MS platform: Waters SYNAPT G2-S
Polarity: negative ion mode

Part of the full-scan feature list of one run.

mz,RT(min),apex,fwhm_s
471.087,3.51,1.5e3,5
668.159,3.51,1.3e3,5
628.237,3.51,1.2e3,8
627.096,3.51,8.1e2,7
607.125,3.51,6.5e2,6
538.077,3.51,6.2e2,7
333.191,3.51,6.1e2,7
285.170,3.51,5.8e2,25
171.066,3.51,5.0e2,9
288.089,3.51,4.6e2,7
141.092,3.53,3.5e3,5
327.107,3.53,3.1e3,7
606.254,3.53,3.1e3,8
455.187,3.53,3.0e3,8
433.111,3.53,2.7e3,5
365.086,3.53,1.5e3,3
487.124,3.53,1.1e3,9
256.155,3.53,1.1e3,5
207.063,3.53,1.1e3,3
637.136,3.53,9.7e2,8
621.081,3.53,8.3e2,7
163.040,3.53,8.3e2,8
813.360,3.53,7.2e2,6
569.116,3.53,4.8e2,6
417.169,3.53,4.7e2,22
201.113,3.55,7.1e3,7
363.164,3.55,5.9e3,7
491.116,3.55,2.1e3,4
404.173,3.55,1.4e3,7
261.134,3.55,1.4e3,4
348.110,3.55,1.3e3,4
461.130,3.55,1.2e3,4
483.113,3.55,9.5e2,5
243.123,3.55,7.3e2,5
333.153,3.55,7.2e2,9
419.188,3.55,5.3e2,9
232.874,3.55,4.9e2,16
244.155,3.55,4.4e2,6
430.209,3.55,4.4e2,20
380.173,3.56,4.3e3,5
389.143,3.56,9.9e2,6
397.077,3.56,8.9e2,8
197.082,3.56,8.6e2,7
217.144,3.56,7.2e2,3
242.139,3.58,6.3e3,5
321.154,3.58,5.0e3,7
545.056,3.58,4.4e3,4
371.079,3.58,4.2e3,5
567.038,3.58,3.4e3,4
651.151,3.58,2.5e3,4
240.124,3.58,2.2e3,6
258.134,3.58,1.3e3,3
583.007,3.58,8.4e2,5
381.156,3.58,5.4e2,13
419.094,3.58,5.3e2,4
217.107,3.58,4.4e2,11
250.109,3.58,4.3e2,6
303.053,3.58,4.2e2,17
259.118,3.58,4.2e2,7
648.227,3.60,1.3e3,5
281.103,3.60,1.2e3,6
309.144,3.60,1.1e3,4
231.123,3.60,1.1e3,6
269.175,3.60,9.6e2,4
392.181,3.60,6.7e2,4
371.132,3.60,6.1e2,8
171.102,3.60,4.8e2,6
348.147,3.62,2.7e3,7
413.143,3.62,2.7e3,5
461.106,3.62,1.1e3,6
273.170,3.62,1.0e3,6
194.082,3.62,6.2e2,11
336.147,3.63,4.8e3,8
359.133,3.63,4.1e3,4
371.169,3.63,2.0e3,6
691.149,3.63,1.9e3,4
218.085,3.63,1.6e3,4
426.086,3.63,1.5e3,4
445.039,3.63,1.3e3,6
587.030,3.63,1.2e3,6
266.106,3.63,9.4e2,6
137.024,3.63,7.4e2,4
461.069,3.63,7.2e2,7
713.132,3.63,6.9e2,4
180.912,3.63,6.7e2,21
323.058,3.63,6.6e2,28
459.052,3.63,5.0e2,4
322.132,3.63,4.3e2,17
577.151,3.63,4.2e2,4
383.169,3.65,6.7e3,5
239.128,3.65,6.3e3,5
210.077,3.65,4.7e3,4
344.115,3.65,4.2e3,6
193.035,3.65,2.9e3,5
271.154,3.65,1.5e3,6
253.017,3.65,1.4e3,27
497.090,3.65,9.0e2,7
399.128,3.65,6.7e2,6
359.170,3.65,5.2e2,7
475.110,3.65,5.0e2,6
184.098,3.67,4.1e3,5
321.010,3.67,3.4e3,33
361.148,3.67,2.1e3,5
397.077,3.67,8.8e2,5
723.101,3.67,8.5e2,10
415.195,3.67,8.3e2,8
171.139,3.67,6.9e2,6
441.173,3.67,6.8e2,10
252.087,3.67,6.4e2,6
343.138,3.67,6.1e2,8
226.030,3.67,6.0e2,9
413.178,3.67,4.6e2,13
116.035,3.70,7.7e3,5
445.075,3.70,6.2e3,5
336.071,3.70,4.0e3,5
449.106,3.70,3.7e3,5
240.123,3.70,2.8e3,5
345.154,3.70,2.7e3,9
625.136,3.70,2.7e3,14
543.040,3.70,1.2e3,5
273.076,3.70,1.1e3,6
422.147,3.70,9.8e2,4
198.114,3.70,9.1e2,4
427.194,3.70,7.5e2,11
360.143,3.70,5.8e2,9
439.098,3.71,3.7e3,4
636.169,3.71,1.2e3,6
273.040,3.71,8.1e2,4
857.219,3.73,4.3e3,4
553.036,3.73,2.5e3,4
175.097,3.73,2.4e3,4
485.103,3.73,2.1e3,4
241.087,3.73,1.5e3,4
267.123,3.73,1.5e3,10
297.169,3.73,1.1e3,7
215.002,3.73,7.7e2,36
559.040,3.73,6.4e2,8
241.108,3.73,4.4e2,4
644.169,3.75,5.1e3,3
307.132,3.75,4.3e3,6
399.164,3.75,2.9e3,5
622.187,3.75,1.9e3,3
435.220,3.75,1.1e3,8
493.089,3.75,1.0e3,6
385.985,3.75,4.4e2,6
665.276,3.76,2.9e3,4
319.138,3.76,2.2e3,4
553.098,3.76,1.7e3,76
331.138,3.76,1.2e3,6
546.054,3.76,1.0e3,5
594.285,3.76,8.3e2,5
439.158,3.76,7.6e2,6
593.145,3.76,6.9e2,5
489.100,3.76,6.6e2,7
241.050,3.76,5.8e2,19
425.179,3.76,4.6e2,7
402.157,3.76,4.6e2,6
380.173,3.78,6.9e3,12
658.172,3.78,3.6e3,4
303.991,3.78,3.6e3,5
409.138,3.78,3.5e3,4
462.049,3.78,2.8e3,4
667.121,3.78,1.9e3,4
551.067,3.78,1.9e3,4
879.208,3.78,1.5e3,4
415.195,3.78,1.3e3,4
443.190,3.78,1.2e3,5
417.210,3.78,1.2e3,6
464.061,3.78,9.5e2,4
339.989,3.78,9.4e2,6
473.069,3.78,8.2e2,3
311.147,3.78,7.0e2,4
465.056,3.78,6.9e2,4
405.210,3.78,6.5e2,4
772.104,3.78,5.9e2,4
158.061,3.78,5.1e2,4
299.149,3.78,5.0e2,10
674.144,3.80,3.1e3,4
405.173,3.80,1.4e3,6
607.125,3.80,1.3e3,8
353.031,3.80,1.3e3,21
469.071,3.80,1.1e3,5
429.175,3.80,1.1e3,4
895.182,3.80,1.0e3,4
385.146,3.80,6.1e2,8
204.487,3.80,5.4e2,4
411.164,3.80,5.1e2,4
499.212,3.80,5.1e2,8
214.108,3.80,4.7e2,7
379.210,3.82,6.9e3,6
545.052,3.82,5.9e3,7
271.060,3.82,5.3e3,5
193.035,3.82,3.1e3,4
253.118,3.82,3.1e3,4
567.037,3.82,2.7e3,5
637.136,3.82,2.3e3,7
648.227,3.82,1.5e3,6
477.137,3.82,1.3e3,7
509.163,3.82,8.9e2,3
227.130,3.82,7.9e2,6
